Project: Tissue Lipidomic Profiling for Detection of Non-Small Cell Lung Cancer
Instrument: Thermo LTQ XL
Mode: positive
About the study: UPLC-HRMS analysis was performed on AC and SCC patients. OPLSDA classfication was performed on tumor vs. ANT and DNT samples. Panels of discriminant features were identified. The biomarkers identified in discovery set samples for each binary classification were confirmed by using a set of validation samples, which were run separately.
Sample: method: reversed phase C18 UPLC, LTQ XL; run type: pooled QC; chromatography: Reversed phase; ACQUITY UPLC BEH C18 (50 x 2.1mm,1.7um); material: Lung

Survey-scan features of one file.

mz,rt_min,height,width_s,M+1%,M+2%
54.0161,10.70,6.2e3,4,-,-
179.6455,10.72,9.2e3,11,-,-
718.5115,10.73,1.2e4,8,-,-
256.1743,10.73,8.7e3,13,-,-
54.0221,10.73,5.8e3,14,-,-
86.2853,10.75,1.2e4,8,-,-
778.5591,10.76,3.3e4,13,-,-
198.9930,10.76,3.0e4,4,-,-
123.0545,10.76,1.6e4,14,-,-
88.2905,10.76,1.6e4,13,-,-
722.5853,10.76,1.1e4,12,-,-
320.9912,10.76,8.3e3,16,-,-
54.0149,10.76,7.9e3,14,-,-
85.0832,10.78,2.0e4,30,-,-
186.0430,10.78,1.7e4,14,-,-
241.6785,10.78,1.5e4,34,-,-
618.6900,10.78,1.4e4,10,-,-
391.2880,10.78,1.2e4,6,-,-
197.1240,10.79,5.7e4,6,-,-
770.5655,10.79,5.6e4,13,47,-
273.5077,10.79,3.0e4,11,-,-
54.0070,10.79,1.3e4,4,-,-
62.0593,10.79,1.2e4,11,-,-
53.5153,10.79,8.7e3,7,-,-
83.6188,10.81,8.0e4,11,-,-
718.6057,10.81,2.7e4,10,-,-
812.6494,10.81,2.2e4,15,-,-
966.7030,10.81,1.9e4,39,-,-
197.0444,10.81,1.3e4,8,-,-
54.0108,10.81,9.6e3,25,-,-
82.8447,10.82,4.2e4,13,-,-
618.6994,10.82,1.4e4,4,-,-
218.1380,10.82,1.3e4,21,-,-
54.0076,10.82,8.4e3,10,-,-
813.6421,10.84,2.6e4,12,-,-
714.5393,10.84,1.8e4,13,-,-
197.2051,10.84,1.1e4,8,-,-
746.5574,10.85,9.3e4,16,25,16
764.5409,10.85,1.3e4,14,-,-
53.5206,10.85,1.0e4,36,-,-
280.1620,10.85,8.4e3,4,-,-
82.7294,10.86,7.8e4,5,-,-
70.9395,10.86,2.4e4,16,-,-
795.9491,10.86,1.4e4,22,-,-
83.2885,10.86,1.2e4,11,-,-
90.4034,10.88,7.2e4,11,-,-
198.9899,10.88,4.5e4,19,-,-
747.6214,10.88,1.1e4,6,-,-
110.0593,10.88,9.4e3,7,-,-
780.5797,10.89,1.4e4,19,-,-
102.0922,10.89,8.0e3,12,-,-
82.7294,10.91,8.5e4,7,-,-
83.1772,10.91,8.3e4,11,-,-
171.1484,10.91,4.2e4,27,-,-
273.5077,10.91,2.9e4,18,-,-
429.6491,10.91,2.4e4,29,-,-
812.5887,10.91,2.3e4,15,-,-
242.1743,10.91,1.6e4,17,-,-
769.5740,10.92,2.4e4,8,-,-
751.5896,10.92,2.1e4,9,-,-
1229.8451,10.92,1.6e4,14,-,-
835.6655,10.92,1.5e4,11,-,-
1142.3541,10.92,1.1e4,26,-,-
54.0175,10.92,1.1e4,12,-,-
170.0655,10.92,1.0e4,6,-,-
212.1483,10.92,1.0e4,8,-,-
744.5280,10.94,1.6e4,11,-,-
250.9552,10.94,1.1e4,11,-,-
88.4399,10.95,9.8e3,9,-,-
53.5212,10.95,7.7e3,4,-,-
54.0152,10.95,7.5e3,29,-,-
778.5715,10.97,1.1e5,18,54,-
816.5706,10.97,4.3e4,38,-,-
768.5703,10.97,3.6e4,11,-,-
801.6156,10.97,3.5e4,13,-,-
686.5699,10.97,1.2e4,9,-,-
790.5233,10.98,2.1e4,19,-,-
315.6603,10.98,1.4e4,37,-,-
758.5663,10.98,1.2e4,8,-,-
209.1529,10.98,1.2e4,4,-,-
60.4197,10.98,9.8e3,33,-,-
812.5450,10.98,9.3e3,5,-,-
82.8406,10.98,8.6e3,8,-,-
839.6315,11.00,5.1e4,16,-,-
785.6499,11.00,1.7e4,16,-,-
203.0519,11.00,1.3e4,24,-,-
197.0446,11.00,1.1e4,8,-,-
764.5395,11.00,1.1e4,5,-,-
550.6250,11.00,9.3e3,12,-,-
846.6358,11.00,9.0e3,15,-,-
877.5454,11.00,8.9e3,7,-,-
790.5355,11.01,2.1e4,19,-,-
762.5987,11.01,2.0e4,23,-,-
726.5410,11.01,1.2e4,16,-,-
802.6182,11.01,1.2e4,15,-,-
800.6124,11.03,6.4e4,18,-,-
838.6281,11.04,9.3e4,15,-,-
86.0679,11.04,6.4e4,10,-,-
605.5050,11.04,2.2e4,12,-,-
244.1897,11.04,1.9e4,7,-,-
790.5939,11.04,1.5e4,13,-,-
54.0204,11.04,1.3e4,11,-,-
70.5052,11.04,1.1e4,7,-,-
429.4022,11.04,9.8e3,4,-,-
795.5900,11.06,7.4e4,16,-,-
824.6125,11.06,4.4e4,12,59,-
227.1635,11.06,1.9e4,14,-,-
618.6905,11.06,1.5e4,25,-,-
840.6351,11.06,1.1e4,20,-,-
190.9557,11.06,9.7e3,35,-,-
68.7438,11.06,8.2e3,20,-,-
797.6494,11.07,7.2e4,11,37,-
777.6448,11.07,1.2e4,11,-,-
87.9526,11.08,6.5e4,15,-,-
864.6437,11.08,2.8e4,12,-,-
606.5107,11.08,1.6e4,12,-,-
198.9836,11.08,1.3e4,17,-,-
197.0501,11.08,1.3e4,24,-,-
522.5938,11.08,1.2e4,11,-,-
110.0589,11.08,8.4e3,10,-,-
720.5482,11.10,2.1e4,17,-,-
283.6588,11.10,8.1e3,9,-,-
198.9949,11.11,3.2e4,4,-,-
662.5738,11.11,1.2e4,7,-,-
118.1218,11.11,9.5e3,11,-,-
170.0655,11.11,8.2e3,32,-,-
198.9967,11.13,1.9e4,5,-,-
195.1219,11.13,1.2e4,33,-,-
54.0051,11.13,8.4e3,10,-,-
199.0055,11.13,8.2e3,5,-,-
53.5147,11.13,7.3e3,23,-,-
197.1274,11.14,5.2e4,16,-,-
720.6480,11.14,1.5e4,10,-,-
54.0076,11.14,1.4e4,9,-,-
198.9918,11.16,3.2e4,18,-,-
720.5336,11.16,1.6e4,11,-,-
865.6476,11.16,1.2e4,14,-,-
54.0106,11.16,9.4e3,10,-,-
746.5715,11.17,3.6e4,12,47,-
746.5522,11.17,1.9e4,10,-,-
70.9394,11.17,1.8e4,8,-,-
218.1380,11.17,1.3e4,16,-,-
180.1494,11.17,1.2e4,14,-,-
197.2104,11.17,1.1e4,15,-,-
88.4420,11.17,6.5e3,13,-,-
69.0440,11.19,7.3e4,33,-,-
197.1306,11.19,5.8e4,7,-,-
749.6117,11.19,5.1e4,17,22,-
746.6378,11.19,3.5e4,15,47,-
829.6754,11.19,3.2e4,20,-,-
429.6426,11.19,2.2e4,17,-,-
605.5216,11.19,1.9e4,31,-,-
886.6646,11.19,1.6e4,11,-,-
605.4945,11.19,1.3e4,16,-,-
803.6604,11.19,1.2e4,15,-,-
688.5851,11.19,1.2e4,23,-,-
54.0099,11.19,9.6e3,11,-,-
65.3449,11.19,5.8e3,4,-,-
790.5848,11.20,1.4e4,20,-,-
241.6757,11.20,1.2e4,20,-,-
174.1269,11.22,2.1e4,14,-,-
771.6336,11.22,1.8e4,18,-,-
60.0799,11.22,1.6e4,8,-,-
186.6534,11.22,1.1e4,15,-,-
297.2607,11.22,9.7e3,21,-,-
720.5646,11.23,2.5e4,7,-,-
830.6795,11.23,2.1e4,19,-,-
817.5744,11.23,2.0e4,39,-,-
824.6377,11.23,1.2e4,16,-,-
812.5367,11.23,1.1e4,13,-,-
223.1477,11.23,1.1e4,29,-,-
281.3407,11.23,9.8e3,7,-,-
822.6336,11.25,8.5e4,19,-,-
746.5842,11.25,5.1e4,7,-,-
662.5588,11.25,2.0e4,19,-,-
358.3661,11.25,9.6e3,10,-,-
768.5861,11.26,1.2e4,9,-,-
54.0143,11.26,1.0e4,12,-,-
54.0199,11.26,8.1e3,8,-,-
79.0746,11.28,3.1e4,21,-,-
720.6543,11.28,1.4e4,6,-,-
605.5090,11.28,1.2e4,12,-,-
746.5369,11.28,1.2e4,6,-,-
789.6183,11.28,1.1e4,12,-,-
151.0958,11.28,9.4e3,20,-,-
606.5289,11.28,8.5e3,9,-,-
703.5703,11.28,7.9e3,14,-,-
60.0559,11.28,6.6e3,9,-,-
197.1324,11.29,4.4e4,18,-,-
823.6363,11.29,3.8e4,22,-,-
746.6470,11.29,1.7e4,13,-,-
1229.8018,11.29,1.1e4,11,-,-
746.5737,11.31,2.4e4,4,-,-
104.1062,11.31,8.0e3,14,-,-
237.0938,11.32,8.2e3,6,-,-
584.5218,11.33,1.9e4,22,-,-
197.2147,11.33,8.3e3,6,-,-
680.4766,11.33,7.2e3,7,-,-
78.9146,11.33,5.4e3,4,-,-
754.5713,11.35,8.2e4,13,47,-
